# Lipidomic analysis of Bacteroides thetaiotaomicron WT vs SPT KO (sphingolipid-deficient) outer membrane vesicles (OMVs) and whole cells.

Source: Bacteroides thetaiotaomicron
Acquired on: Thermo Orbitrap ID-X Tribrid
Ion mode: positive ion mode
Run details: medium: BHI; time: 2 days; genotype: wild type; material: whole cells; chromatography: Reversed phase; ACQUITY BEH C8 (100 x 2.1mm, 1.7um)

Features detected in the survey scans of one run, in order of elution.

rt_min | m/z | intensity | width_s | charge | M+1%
13.59 | 898.755 | 7.3e4 | 13 | - | -
13.59 | 670.497 | 6.0e4 | 14 | - | -
13.59 | 662.788 | 9.7e4 | 10 | - | -
13.59 | 526.431 | 7.2e4 | 123 | - | -
13.59 | 706.773 | 7.0e4 | 28 | - | -
13.59 | 770.774 | 6.4e4 | 14 | - | -
13.59 | 1014.804 | 6.1e4 | 3 | - | -
13.59 | 528.842 | 5.9e4 | 12 | - | -
13.59 | 521.852 | 5.8e4 | 11 | - | -
13.59 | 771.752 | 5.5e4 | 9 | - | -
13.59 | 626.797 | 5.4e4 | 28 | - | -
13.60 | 450.873 | 1.4e5 | 75 | - | -
13.60 | 734.750 | 1.4e5 | 36 | - | -
13.60 | 743.775 | 1.0e5 | 5 | - | -
13.60 | 413.866 | 9.8e4 | 28 | - | -
13.60 | 611.811 | 9.6e4 | 27 | - | -
13.60 | 714.825 | 7.1e4 | 51 | - | -
13.60 | 864.707 | 7.1e4 | 33 | - | -
13.60 | 685.804 | 6.4e4 | 7 | - | -
13.60 | 452.395 | 6.1e4 | 50 | - | -
13.61 | 870.724 | 1.6e5 | 34 | - | -
13.61 | 768.798 | 1.4e5 | 26 | - | -
13.61 | 476.865 | 1.2e5 | 46 | - | -
13.61 | 308.936 | 7.2e4 | 45 | - | -
13.61 | 412.899 | 7.1e4 | 52 | - | -
13.61 | 1068.670 | 6.2e4 | 8 | - | -
13.61 | 700.810 | 1.9e5 | 37 | - | -
13.61 | 456.864 | 1.4e5 | 67 | - | -
13.61 | 330.896 | 1.2e5 | 45 | - | -
13.61 | 578.792 | 1.2e5 | 47 | - | -
13.61 | 696.782 | 8.3e4 | 17 | - | -
13.61 | 384.868 | 7.8e4 | 38 | - | -
13.61 | 677.786 | 5.9e4 | 6 | - | -
13.61 | 693.773 | 5.9e4 | 9 | - | -
13.62 | 448.834 | 2.0e5 | 70 | - | -
13.62 | 816.752 | 1.8e5 | 37 | - | -
13.62 | 687.798 | 6.8e4 | 9 | - | -
13.62 | 974.683 | 6.2e4 | 23 | - | -
13.63 | 678.796 | 3.3e5 | 43 | - | -
13.63 | 562.854 | 3.1e5 | 64 | - | -
13.63 | 452.870 | 2.8e5 | 116 | - | -
13.63 | 351.896 | 7.5e4 | 43 | - | -
13.63 | 596.829 | 5.2e4 | 4 | - | -
13.63 | 457.272 | 2.0e5 | 194 | - | -
13.63 | 586.831 | 1.0e5 | 13 | - | -
13.63 | 771.775 | 6.7e4 | 16 | - | -
13.63 | 509.885 | 5.7e4 | 21 | - | -
13.63 | 742.769 | 5.5e4 | 4 | - | -
13.63 | 546.814 | 5.5e4 | 7 | - | -
13.64 | 557.840 | 9.1e4 | 20 | - | -
13.64 | 684.813 | 8.4e4 | 15 | - | -
13.64 | 505.840 | 8.0e4 | 52 | - | -
13.64 | 673.782 | 5.9e4 | 28 | - | -
13.65 | 746.783 | 2.0e5 | 43 | - | -
13.65 | 500.883 | 1.4e5 | 73 | - | -
13.65 | 550.870 | 6.5e4 | 14 | - | -
13.65 | 824.742 | 5.9e4 | 16 | - | -
13.65 | 516.822 | 3.1e5 | 79 | - | -
13.65 | 232.928 | 2.0e5 | 4 | - | -
13.65 | 244.264 | 1.3e5 | 167 | - | -
13.65 | 514.844 | 1.2e5 | 3 | - | -
13.65 | 576.815 | 1.2e5 | 37 | - | -
13.65 | 469.329 | 1.2e5 | 102 | - | -
13.65 | 625.827 | 6.6e4 | 29 | - | -
13.65 | 375.882 | 5.3e4 | 35 | - | -
13.65 | 628.818 | 5.2e4 | 15 | - | -
13.66 | 790.753 | 9.8e4 | 36 | - | -
13.66 | 498.859 | 5.3e4 | 7 | - | -
13.66 | 570.823 | 7.0e4 | 8 | - | -
13.66 | 897.735 | 6.0e4 | 3 | - | -
13.67 | 740.766 | 3.0e5 | 42 | - | -
13.67 | 774.761 | 9.1e4 | 19 | - | -
13.67 | 529.822 | 5.3e4 | 2 | - | -
13.67 | 681.805 | 5.2e4 | 14 | - | -
13.68 | 920.711 | 5.3e4 | 7 | - | -
13.68 | 454.851 | 3.3e5 | 197 | - | -
13.69 | 658.814 | 1.0e5 | 52 | - | -
13.69 | 481.854 | 7.8e4 | 39 | - | -
13.69 | 745.773 | 5.2e4 | 4 | - | -
13.70 | 390.885 | 6.2e4 | 18 | - | -
13.70 | 512.416 | 5.3e4 | 14 | - | -
13.70 | 876.741 | 9.3e4 | 7 | - | -
13.71 | 232.928 | 1.7e5 | 2 | - | -
13.71 | 918.728 | 6.7e4 | 13 | - | -
13.71 | 689.769 | 5.9e4 | 23 | - | -
13.72 | 522.839 | 2.0e5 | 181 | - | -
13.72 | 788.772 | 9.0e4 | 43 | - | -
13.72 | 496.839 | 6.5e4 | 29 | - | -
13.72 | 360.864 | 6.0e4 | 35 | - | -
13.72 | 547.827 | 5.1e4 | 10 | - | -
13.73 | 720.784 | 1.4e5 | 54 | - | -
13.74 | 486.867 | 1.9e5 | 68 | - | -
13.74 | 232.928 | 1.7e5 | 11 | - | -
13.74 | 756.755 | 6.9e4 | 17 | - | -
13.74 | 566.824 | 7.3e4 | 8 | - | -
13.74 | 554.855 | 7.3e4 | 19 | - | -
13.74 | 731.758 | 6.1e4 | 15 | - | -
13.75 | 354.885 | 5.3e4 | 25 | - | -
13.76 | 637.306 | 9.8e4 | 86 | - | -
13.76 | 254.910 | 7.2e4 | 44 | - | -
